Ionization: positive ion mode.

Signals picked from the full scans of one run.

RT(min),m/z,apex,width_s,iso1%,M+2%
0.38,287.246,4.9e4,1,-,-
0.38,543.138,2.6e4,2,15,9
0.38,90.055,2.4e4,2,-,-
0.38,116.071,6.9e4,1,4,-
0.38,689.217,1.9e4,2,17,-
0.39,144.104,2.9e5,1,5,-
0.39,247.044,7.7e4,2,-,-
0.39,230.097,5.7e4,2,13,-
0.39,134.118,3.0e4,3,7,-
0.39,186.107,2.5e4,2,-,-
0.40,160.134,6.9e4,1,7,-
0.40,348.072,2.6e4,2,11,-
0.40,136.062,2.3e4,2,-,-
0.40,188.128,1.9e4,1,16,-
0.40,158.027,2.1e4,447,-,-
0.41,204.126,1.0e6,2,7,1
0.41,177.958,6.9e4,8,2,-
0.42,203.054,4.6e4,4,-,-
0.52,84.961,7.5e5,1,-,-
0.52,186.925,1.6e5,1,-,-
0.52,298.045,7.7e4,1,-,-
0.52,316.056,2.8e4,1,-,-
0.52,273.957,2.3e4,1,-,-
0.54,348.069,3.0e4,2,-,-
0.55,262.130,2.7e4,2,9,-
0.55,174.992,1.1e5,3,3,-
0.55,188.023,3.8e4,3,-,-
0.55,237.027,2.2e4,2,-,-
0.55,170.012,1.9e4,3,-,-
0.56,169.034,1.7e5,2,-,-
0.56,113.964,2.2e4,78,6,-
0.56,219.017,9.1e4,2,-,-
0.57,204.123,7.3e5,2,7,-
0.57,123.056,7.9e5,2,4,-
0.58,133.031,5.1e4,2,-,-
0.58,150.057,2.5e4,2,-,-
0.60,137.047,2.4e6,3,5,-
0.60,159.027,1.8e5,3,5,-
0.60,220.999,1.2e5,3,6,2
0.60,119.035,3.8e4,3,-,-
0.60,137.320,3.0e4,2,-,-
0.68,153.041,2.2e5,3,4,-
0.69,236.992,2.2e4,3,-,-
0.75,248.149,3.4e4,6,11,2
0.77,141.958,1.9e4,90,-,-
0.77,202.180,4.8e4,5,11,-
0.84,261.057,5.6e4,7,7,2
0.85,329.028,4.4e4,6,11,-
0.86,267.059,9.2e4,4,7,-
0.87,136.076,1.2e5,4,-,-
0.87,123.044,4.9e4,5,7,2
0.87,119.048,3.6e4,4,7,-
0.87,147.044,3.3e4,4,8,-
0.88,165.054,8.6e4,4,8,-
0.88,182.081,8.1e4,4,8,-
0.88,266.033,2.4e4,4,-,-
0.95,248.149,2.0e4,7,11,-
1.01,216.053,3.9e4,3,7,-
1.01,132.102,3.3e4,3,9,-
1.02,84.961,7.9e5,1,-,-
1.02,214.920,7.9e5,1,-,-
1.02,186.924,1.6e5,2,-,-
1.02,344.879,1.4e5,1,-,-
1.02,232.930,8.9e4,1,-,-
1.02,298.045,7.5e4,1,14,-
1.02,316.055,3.0e4,1,-,-
1.02,88.954,2.0e4,1,-,-
1.08,236.073,1.9e4,3,-,-
1.17,236.070,2.0e4,2,-,-
1.26,236.073,2.1e4,6,-,-
1.26,268.103,4.2e4,4,11,1
1.31,236.070,2.3e4,7,-,-
1.31,218.142,1.9e4,3,-,-
1.39,236.070,2.3e4,11,-,-
1.48,307.045,9.8e4,8,9,6
1.49,152.056,2.3e4,6,6,-
1.50,137.047,3.6e5,6,4,-
1.50,291.070,3.2e5,7,9,1
1.50,559.150,1.3e5,4,17,3
1.50,353.041,2.3e4,6,13,-
1.52,214.920,7.5e5,1,-,-
1.52,84.961,7.5e5,1,-,-
1.52,344.879,1.4e5,1,-,-
1.52,232.930,8.9e4,1,-,-
1.52,298.045,7.8e4,1,-,-
1.52,599.086,3.7e4,3,-,-
1.52,88.954,2.0e4,1,-,-
1.58,236.073,2.2e4,5,-,-
1.61,214.090,6.2e4,353,-,-
1.70,273.955,2.8e4,61,-,-
1.70,236.070,2.2e4,10,-,-
1.74,143.998,1.7e5,60,-,-
1.75,128.019,2.8e4,189,-,-
1.77,203.034,2.1e4,62,-,-
1.77,134.116,1.9e4,9,-,-
1.78,137.045,1.8e4,4,-,-
1.91,120.082,1.6e6,2,7,-
1.91,166.086,2.9e5,3,8,1
1.91,103.055,1.9e5,2,6,-
1.91,250.038,4.3e4,3,11,-
1.91,95.049,2.5e4,2,5,-
1.91,118.065,2.0e4,2,-,-
1.94,320.096,5.1e4,2,11,-
1.97,250.093,3.3e4,2,10,-
1.98,928.844,2.2e4,3,15,-
2.00,821.885,7.1e5,2,15,2
2.00,843.869,3.2e5,3,15,2
2.00,430.421,1.1e5,2,-,-
2.00,859.840,1.1e5,4,14,6
2.00,439.428,1.0e5,2,3,-
2.00,905.837,7.1e4,2,18,4
2.00,459.938,3.5e4,2,5,-
2.00,822.178,2.8e4,2,-,-
2.00,840.858,2.5e4,2,10,-
2.00,430.922,2.0e4,3,-,-
2.00,439.927,1.9e4,3,-,-
2.02,214.920,7.5e5,1,4,-
2.02,84.961,7.2e5,1,-,-
2.02,88.954,2.0e4,2,-,-
2.11,217.104,9.3e4,2,-,-
2.11,220.117,4.0e4,2,-,-
2.13,230.141,1.0e5,2,11,-
2.14,384.115,4.6e4,2,11,2
2.22,315.150,6.3e5,2,12,3
2.23,232.157,1.1e5,2,10,-
2.23,417.244,1.9e4,2,17,4
2.24,302.195,2.4e4,2,-,-
2.29,261.130,6.5e4,2,11,-
2.30,298.097,5.0e4,4,12,5
2.33,243.184,2.5e4,2,29,-
2.34,148.113,7.8e4,2,9,-
2.34,485.359,3.6e4,2,23,4
2.34,188.071,8.1e5,2,8,1
2.34,146.060,9.7e4,2,7,-
2.34,118.066,5.2e4,2,6,-
2.34,205.097,3.6e4,2,11,-
2.34,170.060,2.1e4,2,-,-
2.38,734.300,3.1e4,2,27,9
2.38,386.628,2.6e4,2,31,-
2.38,577.260,3.4e4,2,23,4
2.44,305.158,4.8e4,2,15,2
2.44,285.190,7.3e4,2,9,-
2.44,284.357,3.0e4,2,-,-
2.45,155.155,2.9e4,2,9,-
2.52,214.920,8.3e5,1,4,-
2.52,84.961,7.3e5,1,-,-
2.52,474.839,1.8e5,2,-,-
2.52,344.879,1.4e5,1,-,-
2.52,298.045,5.2e4,1,-,-
2.52,88.954,1.9e4,3,-,-
2.55,269.156,2.6e4,2,-,-
2.56,268.157,2.1e5,2,-,-
2.56,349.184,3.6e4,2,12,-
2.56,327.201,1.8e4,2,-,-
2.60,246.170,1.8e4,3,12,-
2.61,709.937,4.7e4,2,-,-
2.61,710.078,4.5e4,2,-,-
2.61,828.087,4.0e4,2,5,-
2.61,709.794,3.5e4,2,6,3
2.61,710.221,3.3e4,2,-,-
2.61,828.425,2.8e4,2,-,-
2.61,827.921,2.8e4,2,125,-
2.61,710.362,2.1e4,2,-,-
2.62,207.148,2.7e4,2,11,-
2.62,316.212,1.3e5,2,14,2
2.66,393.209,2.1e4,2,15,-
2.66,388.253,2.0e4,2,15,-
2.75,432.278,2.4e4,2,14,-
2.76,599.389,2.7e4,2,27,6
2.77,343.130,1.9e4,2,15,6
2.84,476.305,1.9e4,2,17,-
2.85,235.181,5.5e5,2,13,1
2.92,300.147,3.2e5,2,12,28
2.93,227.059,3.5e4,2,-,-
3.01,255.945,2.4e4,210,-,-
3.01,331.091,1.8e4,2,15,-
3.02,214.919,8.2e5,1,4,-
3.02,84.961,7.0e5,1,-,-
3.02,474.838,1.8e5,1,-,-
3.02,186.924,1.5e5,2,-,-
3.02,232.930,9.2e4,1,-,-
3.02,298.044,4.4e4,2,-,-
3.02,167.013,2.2e4,257,-,-
3.08,258.215,1.5e5,2,33,-
3.08,515.419,7.6e4,2,26,4
3.09,268.190,8.7e5,2,-,-
3.12,243.206,3.4e4,2,11,-
3.15,273.166,2.1e4,3,13,-
3.16,239.088,4.6e4,3,-,-
3.18,182.191,3.5e5,2,10,1
3.22,430.242,2.5e4,2,20,-
3.26,347.088,2.9e4,2,15,-
3.36,240.150,2.0e4,1,-,-
3.44,97.992,4.7e4,246,-,-
3.52,214.920,8.2e5,1,4,-
3.52,84.961,7.2e5,1,-,-
3.52,474.838,1.8e5,1,-,-
3.52,186.925,1.6e5,2,-,-
3.52,344.879,1.4e5,1,-,-
3.52,298.045,3.9e4,2,-,-
